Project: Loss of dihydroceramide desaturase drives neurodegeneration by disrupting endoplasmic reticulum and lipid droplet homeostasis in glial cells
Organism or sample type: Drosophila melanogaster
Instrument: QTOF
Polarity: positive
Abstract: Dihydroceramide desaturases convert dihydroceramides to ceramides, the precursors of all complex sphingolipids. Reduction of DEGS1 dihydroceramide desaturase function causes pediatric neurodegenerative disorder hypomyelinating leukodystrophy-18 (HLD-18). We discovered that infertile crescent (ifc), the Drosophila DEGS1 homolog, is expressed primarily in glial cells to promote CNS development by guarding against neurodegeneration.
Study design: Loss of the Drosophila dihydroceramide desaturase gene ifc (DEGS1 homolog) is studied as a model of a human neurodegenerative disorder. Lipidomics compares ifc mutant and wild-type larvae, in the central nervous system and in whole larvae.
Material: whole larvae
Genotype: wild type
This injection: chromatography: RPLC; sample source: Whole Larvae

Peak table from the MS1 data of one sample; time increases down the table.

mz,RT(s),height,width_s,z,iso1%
772.561,929,1.8e3,8,-,-
862.544,929,1.4e3,6,-,-
696.541,929,4.2e3,5,1,56
707.541,929,3.3e3,16,-,-
878.575,929,2.6e3,6,-,-
201.103,929,2.2e3,29,-,-
799.533,930,4.8e3,4,1,62
826.458,930,2.6e3,9,1,49
399.362,930,1.4e3,5,-,-
815.506,930,1.4e3,4,1,51
57.070,931,1.8e3,34,-,-
934.434,931,1.7e3,9,1,41
956.416,931,1.5e3,6,1,48
552.463,931,7.7e3,6,-,-
282.279,931,2.7e3,44,-,-
573.392,931,1.9e3,5,-,-
557.418,932,7.1e3,5,1,34
637.596,932,2.0e3,22,-,-
517.429,932,4.8e3,20,-,-
138.092,932,2.0e3,26,-,-
123.086,932,1.7e3,10,-,-
100.076,932,1.7e3,44,-,-
479.409,933,5.1e3,7,1,41
488.394,933,1.7e3,20,-,-
537.365,933,1.4e3,13,-,-
392.331,933,9.8e3,6,1,37
271.227,933,5.1e3,7,1,23
553.461,933,4.1e3,9,1,39
447.346,933,2.6e3,28,-,-
623.444,933,1.7e3,6,1,39
123.090,933,1.7e3,31,-,-
497.421,933,1.6e3,7,1,49
1027.814,934,5.9e3,7,1,67
403.233,934,2.9e3,35,1,27
536.380,934,2.2e3,8,-,-
97.064,934,2.2e3,6,-,-
598.537,934,1.8e3,8,1,39
121.101,934,1.4e3,10,-,-
795.514,934,7.9e3,6,1,47
681.494,934,7.6e3,6,1,38
